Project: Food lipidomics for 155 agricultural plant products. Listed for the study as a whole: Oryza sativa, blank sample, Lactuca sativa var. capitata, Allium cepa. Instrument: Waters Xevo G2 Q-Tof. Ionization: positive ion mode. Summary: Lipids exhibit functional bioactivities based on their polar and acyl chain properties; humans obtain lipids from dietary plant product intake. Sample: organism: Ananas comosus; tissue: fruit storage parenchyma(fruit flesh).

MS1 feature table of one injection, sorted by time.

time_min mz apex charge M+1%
2.49 171.150 8.0e2 - -
2.49 313.272 6.4e2 - -
2.49 215.024 4.9e2 - -
2.49 354.343 4.1e2 - -
2.49 128.111 2.8e2 - -
2.50 374.365 8.0e2 - -
2.51 172.954 3.8e2 - -
2.51 331.294 3.7e2 - -
2.51 601.420 2.7e2 - -
2.53 197.003 3.7e2 - -
2.53 139.046 6.0e2 - -
2.53 391.291 2.8e2 - -
2.53 567.405 3.1e2 - -
2.54 567.374 7.0e2 - -
2.55 391.280 3.9e2 - -
2.55 357.294 3.7e2 - -
2.56 555.170 5.2e2 - -
2.56 144.980 5.1e2 - -
2.57 373.095 8.2e2 - -
2.57 555.184 5.5e2 - -
2.57 301.219 3.4e2 - -
2.57 282.277 1.0e3 - -
2.57 271.275 6.9e2 - -
2.57 537.152 3.0e2 - -
2.58 223.064 4.2e2 - -
2.58 538.144 3.7e2 - -
2.58 567.390 5.2e2 - -
2.58 142.125 3.4e2 - -
2.58 139.043 3.2e2 - -
2.58 139.124 3.0e2 - -
2.59 282.282 8.4e2 - -
2.59 199.170 4.1e2 - -
2.59 555.166 2.8e2 - -
2.59 147.925 4.6e2 - -
2.60 567.383 5.5e2 - -
2.60 149.936 4.2e2 - -
2.60 379.285 4.4e2 - -
2.60 265.249 4.1e2 - -
2.60 357.297 5.9e2 1 30
2.60 594.410 5.0e2 - -
2.61 215.015 7.4e2 - -
2.61 1077.582 3.0e2 - -
2.62 283.266 1.0e3 - -
2.62 169.133 6.4e2 - -
2.62 129.099 4.2e2 - -
2.62 139.125 3.2e2 - -
2.65 190.959 9.2e2 - -
2.65 281.211 5.1e2 - -
2.66 142.125 5.2e2 - -
2.66 567.378 4.5e2 - -
2.66 125.109 3.2e2 - -
2.66 271.277 6.2e2 - -
2.66 149.024 5.0e2 - -
2.66 301.214 3.0e2 - -
2.67 600.422 3.0e2 - -
2.67 207.161 4.4e2 - -
2.69 125.075 2.8e2 - -
2.69 242.207 3.5e2 - -
2.70 445.401 9.8e2 - -
2.70 431.386 6.5e2 - -
2.70 173.132 4.7e2 - -
2.70 163.149 2.7e2 - -
2.70 170.130 8.1e2 - -
2.70 417.367 5.3e2 - -
2.70 338.348 5.2e2 - -
2.71 328.324 6.9e2 - -
2.71 445.119 4.3e2 - -
2.71 445.381 4.3e2 - -
2.71 129.104 3.7e2 - -
2.71 271.280 3.6e2 - -
2.71 566.363 3.5e2 - -
2.71 151.123 3.2e2 - -
2.72 301.217 3.3e2 - -
2.72 169.133 3.1e2 - -
2.73 211.173 8.2e2 - -
2.73 328.313 6.2e2 - -
2.73 408.308 2.9e2 - -
2.73 155.118 2.7e2 - -
2.74 190.959 7.1e2 - -
2.74 444.370 5.4e2 - -
2.74 473.392 3.6e2 - -
2.74 144.983 3.2e2 - -
2.74 149.934 9.9e2 - -
2.74 392.293 3.4e2 - -
2.74 391.292 3.6e2 - -
2.74 131.106 3.2e2 - -
2.74 199.172 3.2e2 - -
2.76 139.120 2.8e2 - -
2.77 447.099 4.1e2 - -
2.77 223.062 4.0e2 - -
2.77 195.128 4.1e2 - -
2.77 747.456 5.2e2 - -
2.77 199.170 2.9e2 - -
2.78 171.154 3.4e2 - -
2.78 748.468 5.5e2 - -
2.78 169.134 3.7e2 - -
2.78 129.102 3.7e2 - -
2.78 447.110 3.4e2 - -
2.79 170.127 6.4e2 - -
2.79 391.286 6.9e2 - -
2.79 144.982 3.2e2 - -
2.80 747.464 9.7e2 - -
2.80 187.129 3.3e2 - -
2.80 111.092 4.4e2 - -
2.81 383.367 7.5e2 - -
2.81 743.506 7.1e2 1 28
2.81 129.108 4.2e2 - -
2.82 441.394 4.3e2 - -
2.82 169.137 5.1e2 - -
2.83 207.164 4.3e2 - -
2.83 271.270 3.6e2 - -
2.83 391.279 4.9e2 - -
2.84 163.150 5.3e2 - -
2.84 181.158 7.8e2 - -
2.84 431.377 5.9e2 - -
2.84 279.157 4.4e2 - -
2.84 118.087 4.2e2 - -
2.84 301.218 3.9e2 - -
2.84 242.208 3.7e2 - -
2.84 245.176 3.1e2 - -
2.84 408.308 2.9e2 - -
2.84 155.107 2.9e2 - -
2.85 444.372 9.7e2 - -
2.85 328.327 6.2e2 - -
2.85 169.133 3.2e2 - -
2.85 119.088 2.8e2 - -
2.85 251.188 2.8e2 - -
2.85 444.381 8.8e2 - -
2.85 287.224 6.4e2 - -
2.85 227.168 6.2e2 - -
2.85 431.391 5.2e2 - -
2.85 771.645 4.2e2 - -
2.85 250.181 3.5e2 - -
2.86 188.959 1.0e3 - -
2.86 193.157 1.0e3 - -
2.86 190.958 8.5e2 - -
2.86 283.259 3.2e2 - -
2.86 156.140 2.8e2 - -
2.86 429.091 1.0e3 - -
2.86 198.187 5.0e2 - -
2.86 226.182 4.4e2 - -
2.86 446.395 2.8e2 - -
2.87 417.362 6.9e2 - -
2.87 447.104 9.1e2 - -
2.87 193.160 9.8e2 - -
2.87 170.131 6.6e2 - -
2.88 214.184 4.7e2 - -
2.88 431.387 3.8e2 - -
2.88 566.392 7.6e2 - -
2.88 567.394 5.1e2 - -
2.88 285.299 3.6e2 - -
2.88 301.213 3.0e2 - -
2.89 149.025 6.8e2 - -
2.90 744.529 4.5e2 - -
2.90 284.291 5.8e2 - -
2.90 359.310 4.4e2 - -
2.90 139.045 3.3e2 - -
2.91 190.959 9.2e2 - -
2.91 111.092 5.6e2 - -
2.91 207.158 4.0e2 - -
2.91 758.522 5.3e2 - -
2.91 167.037 3.0e2 - -
2.92 566.373 6.3e2 - -
2.92 217.107 3.1e2 - -
2.92 213.189 7.1e2 - -
2.92 508.188 3.3e2 - -
2.93 128.107 3.6e2 - -
2.93 279.159 3.2e2 - -
2.94 199.174 3.7e2 - -
2.94 125.109 2.9e2 - -
2.94 325.121 2.8e2 - -
2.94 777.461 3.0e2 - -
2.94 566.386 9.8e2 - -
2.95 583.411 5.4e2 - -
2.95 567.380 5.0e2 - -
2.95 328.319 3.7e2 - -
2.95 392.280 4.7e2 - -
2.95 446.116 3.0e2 - -
2.96 359.318 3.4e2 - -
2.96 381.298 2.9e2 - -
2.97 631.190 5.3e2 - -
2.97 223.065 6.4e2 - -
2.97 129.104 4.0e2 - -
2.98 373.099 3.7e2 - -
2.99 149.018 5.4e2 - -
2.99 169.133 4.7e2 - -
2.99 578.444 3.9e2 1 54
2.99 450.357 5.2e2 - -
3.00 188.963 9.4e2 - -
3.01 111.092 4.8e2 - -
3.03 170.130 1.0e3 - -
3.03 478.354 3.2e2 - -
3.03 199.167 2.7e2 - -
3.03 758.546 8.8e2 - -
3.04 368.427 3.7e2 - -
3.06 168.041 5.0e2 - -
3.06 336.326 2.9e2 - -
3.07 422.317 9.1e2 - -
3.08 190.956 6.4e2 - -
3.08 279.094 3.9e2 - -
3.08 113.134 3.1e2 - -
3.09 429.242 4.5e2 - -
3.09 213.188 3.3e2 - -
3.10 422.326 8.9e2 1 27
3.10 478.356 8.1e2 - -
3.10 261.148 5.7e2 - -
3.10 415.349 4.8e2 - -
3.10 688.493 4.4e2 - -
3.10 445.109 2.8e2 - -
3.11 191.070 6.5e2 - -
3.11 799.580 3.5e2 - -
3.11 803.551 3.3e2 - -
3.12 449.338 9.1e2 - -
3.13 524.396 5.6e2 - -
3.16 592.456 4.8e2 - -
3.17 597.410 8.5e2 - -
3.18 395.367 7.2e2 1 24
3.18 251.183 3.5e2 - -
3.19 469.427 9.3e2 - -
3.19 521.114 5.7e2 - -
3.19 128.106 3.3e2 - -
3.19 170.128 8.9e2 - -
3.19 223.068 4.6e2 - -
3.19 525.402 4.6e2 - -
3.19 427.359 2.7e2 - -
3.20 509.390 2.8e2 - -
3.21 470.427 4.3e2 - -
3.21 114.091 3.4e2 - -
3.21 414.274 3.0e2 - -
3.21 207.157 3.0e2 - -
3.22 538.146 4.6e2 - -
3.22 688.491 3.6e2 - -
3.22 371.100 4.3e2 - -
3.22 600.413 3.3e2 - -
3.22 371.094 3.6e2 - -
3.23 450.363 8.1e2 - -
3.23 521.127 6.3e2 - -
3.23 422.314 4.3e2 - -
3.23 191.065 5.0e2 - -
3.23 209.075 3.9e2 - -
3.24 111.089 5.6e2 - -
3.24 566.380 4.9e2 - -
3.24 594.462 2.9e2 - -
3.24 199.164 2.6e2 - -
3.25 111.094 5.2e2 - -
3.25 569.439 4.6e2 - -
3.25 469.419 7.6e2 - -
3.25 125.109 3.0e2 - -
3.26 602.375 3.6e2 - -
3.27 1142.886 4.7e2 1 61
3.27 618.436 2.9e2 - -
3.29 584.416 6.1e2 - -
3.29 601.380 4.6e2 - -
3.29 622.488 3.6e2 - -
3.30 167.031 6.1e2 - -
3.30 430.381 3.3e2 - -
3.30 313.329 4.8e2 - -
3.30 393.292 4.5e2 - -
3.30 169.133 3.6e2 - -
3.30 592.458 3.5e2 - -
3.30 617.444 3.0e2 - -
3.30 422.317 3.0e2 - -
3.31 739.509 2.8e2 - -
3.31 371.105 5.9e2 - -
3.32 190.957 8.0e2 - -
3.32 223.065 5.0e2 - -
3.32 584.206 3.5e2 - -
3.33 369.386 7.8e2 - -
3.33 171.138 3.6e2 - -
3.34 171.148 5.5e2 - -
3.34 301.214 3.7e2 - -
3.36 587.422 9.9e2 - -
3.36 798.569 4.1e2 - -
3.38 615.401 1.0e3 - -
3.38 712.486 5.5e2 - -
3.38 690.491 2.9e2 - -
3.40 608.487 6.8e2 - -
3.40 338.295 5.3e2 - -
3.40 1178.883 4.5e2 - -
3.40 450.353 4.1e2 - -
3.40 199.169 4.0e2 - -
3.40 688.491 3.5e2 - -
3.42 170.152 4.1e2 - -
3.42 171.143 3.8e2 - -
3.44 340.356 2.9e2 - -
3.45 441.298 4.4e2 - -
3.45 207.157 3.4e2 - -
3.46 414.431 4.3e2 - -
3.46 776.573 2.7e2 - -
3.46 128.107 2.6e2 - -
3.47 714.511 3.4e2 - -
3.47 392.288 7.6e2 - -
3.47 167.037 6.2e2 - -
3.48 762.485 4.0e2 - -
3.48 450.370 2.8e2 - -
3.48 709.513 2.8e2 - -
3.48 568.422 7.2e2 - -
3.48 279.155 6.7e2 - -
3.48 427.362 5.8e2 - -
3.48 415.434 3.4e2 - -
3.49 111.092 5.5e2 - -
3.49 450.345 3.9e2 1 31
3.49 188.957 8.2e2 - -
3.49 742.527 5.2e2 - -
3.49 420.318 9.9e2 - -
3.49 602.442 9.1e2 - -
3.49 806.542 8.1e2 - -
3.49 209.083 2.7e2 - -
3.50 190.959 8.8e2 - -
3.50 392.282 8.4e2 - -
3.50 156.142 3.6e2 - -
3.50 430.370 3.0e2 - -
3.51 399.396 5.3e2 - -
3.51 207.158 3.1e2 - -
3.51 114.091 2.8e2 - -
3.51 771.542 2.7e2 - -
3.52 969.618 7.1e2 - -
3.52 301.218 4.4e2 - -
3.52 798.575 3.6e2 - -
3.52 714.521 3.2e2 - -
3.53 741.530 8.7e2 - -
3.53 1043.491 6.8e2 - -
3.53 957.585 4.7e2 - -
3.53 997.648 4.0e2 - -
3.53 125.110 3.2e2 - -
3.55 941.424 7.3e2 - -
3.55 996.680 6.7e2 - -
3.55 904.591 5.6e2 - -
3.55 1014.626 3.8e2 - -
3.55 802.588 3.7e2 - -
3.55 151.117 3.3e2 - -
3.56 939.413 4.3e2 - -
3.56 169.134 4.1e2 - -
3.57 279.159 7.8e2 - -
3.57 371.310 5.4e2 - -
3.57 129.104 3.5e2 - -
3.57 727.522 3.0e2 - -
3.58 712.474 5.5e2 - -
3.58 613.185 3.6e2 - -
3.58 139.122 3.2e2 - -
3.58 865.541 3.2e2 - -
3.58 881.511 4.9e2 - -
3.58 745.535 3.4e2 - -
3.59 955.594 8.3e2 - -
3.59 170.131 6.2e2 - -
3.59 801.569 5.6e2 - -
3.59 744.528 3.9e2 - -
3.59 645.467 3.3e2 - -
3.59 427.379 3.3e2 - -
3.60 171.149 8.3e2 - -
3.60 600.510 5.9e2 - -
3.60 881.523 4.9e2 1 64
3.60 878.562 4.2e2 - -
3.60 433.330 3.4e2 - -
3.60 859.490 6.2e2 - -
3.60 613.137 5.0e2 - -
3.60 756.547 3.2e2 - -
3.60 802.576 3.1e2 - -
3.60 663.489 2.6e2 - -
3.60 599.508 8.7e2 - -
3.60 877.576 8.0e2 - -
3.60 149.028 7.6e2 - -
3.61 688.503 5.3e2 - -
3.61 782.561 3.1e2 - -
3.61 371.097 3.3e2 - -
3.62 712.491 5.2e2 - -
3.62 781.571 4.1e2 - -
3.62 125.108 5.2e2 - -
3.62 167.037 5.0e2 - -
3.62 935.574 4.8e2 - -
3.62 645.461 4.7e2 - -
3.63 930.616 7.0e2 - -
3.63 392.290 6.3e2 - -
3.63 853.401 3.5e2 - -
3.63 936.559 3.5e2 - -
3.64 778.219 1.0e3 - -
3.64 728.505 9.6e2 - -
3.64 776.540 4.6e2 - -
3.65 729.522 9.4e2 - -
3.65 746.486 7.3e2 - -
3.65 687.489 4.4e2 - -
3.65 776.573 2.9e2 - -
3.65 399.352 5.5e2 - -
3.65 768.484 5.1e2 - -
3.65 118.085 3.4e2 - -
3.65 774.571 2.7e2 - -
3.66 764.523 9.5e2 - -
3.66 188.957 8.4e2 - -
3.66 934.653 6.9e2 1 40
3.66 709.483 4.9e2 - -
3.66 574.502 6.0e2 - -
3.66 688.479 4.4e2 - -
3.66 744.558 3.5e2 - -
3.67 338.340 9.3e2 - -
3.67 727.513 5.4e2 - -
3.67 128.105 3.6e2 - -
3.67 758.510 5.2e2 - -
3.67 747.498 5.0e2 - -
3.67 838.572 2.7e2 - -
3.68 686.482 9.5e2 - -
